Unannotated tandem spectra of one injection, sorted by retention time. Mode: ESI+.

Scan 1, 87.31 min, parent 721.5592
184.097 (370) 469.207 (77) 572.434 (44) 581.403 (39) 595.360 (999) 597.560 (103) 606.448 (606) 661.439 (300) 686.716 (37) 704.302 (160)

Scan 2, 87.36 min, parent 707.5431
184.046 (999) 185.022 (81) 377.095 (72) 580.569 (105) 581.446 (254) 591.614 (70) 592.531 (210) 663.400 (67) 689.475 (147) 690.413 (81)

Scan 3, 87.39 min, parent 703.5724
184.020 (999) 364.348 (192) 365.309 (116) 685.515 (160) 686.627 (83) 695.177 (69)

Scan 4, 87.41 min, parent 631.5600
267.059 (116) 291.342 (229) 341.360 (999) 342.298 (362) 343.292 (197) 347.313 (156) 557.677 (193) 613.632 (107) 614.581 (144) 623.202 (112)

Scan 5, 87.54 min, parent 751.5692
277.276 (167) 364.228 (999) 365.331 (495) 387.220 (173) 388.321 (488) 390.359 (395) 391.328 (293) 627.606 (383) 693.537 (136) 733.603 (744)

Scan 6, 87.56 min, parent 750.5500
359.256 (82) 361.311 (130) 364.280 (999) 387.290 (373) 390.287 (544) 392.259 (255) 591.659 (74) 609.564 (89) 626.568 (105) 732.654 (432)

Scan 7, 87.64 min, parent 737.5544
187.135 (126) 263.290 (999) 420.517 (130) 438.230 (151) 475.275 (175) 495.515 (126) 591.660 (165) 596.622 (173) 663.556 (203) 719.871 (708)

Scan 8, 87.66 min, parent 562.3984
265.179 (73) 307.241 (191) 355.975 (82) 366.397 (81) 376.382 (94) 403.356 (107) 458.072 (74) 502.374 (81) 544.509 (999) 545.572 (331)

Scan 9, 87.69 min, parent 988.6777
263.268 (251) 649.064 (289) 676.661 (356) 689.767 (999) 790.647 (181) 812.748 (173) 857.807 (428) 903.682 (889) 904.437 (230) 971.377 (539)

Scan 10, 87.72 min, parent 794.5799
183.991 (557) 495.544 (197) 521.487 (387) 523.420 (999) 535.581 (165) 549.497 (559) 551.576 (239) 653.543 (811) 735.646 (221) 776.696 (210)

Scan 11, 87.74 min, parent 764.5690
184.070 (147) 378.337 (196) 493.442 (320) 521.488 (188) 577.435 (152) 579.597 (158) 623.592 (999) 705.616 (192) 708.639 (114) 746.615 (336)

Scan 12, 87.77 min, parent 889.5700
283.067 (755) 284.043 (331) 285.052 (288) 505.212 (462) 605.424 (370) 607.633 (458) 629.580 (999) 647.593 (316) 758.672 (927) 830.412 (280)

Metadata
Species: Homo sapiens
Instrument: LTQ Orbitrap Velos
Preparation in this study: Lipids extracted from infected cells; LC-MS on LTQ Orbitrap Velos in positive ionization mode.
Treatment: icSARS-CoV infection
Strain: 2B4
Dose: MOI 5
Time: 0 h post-infection
Material: cells
Method: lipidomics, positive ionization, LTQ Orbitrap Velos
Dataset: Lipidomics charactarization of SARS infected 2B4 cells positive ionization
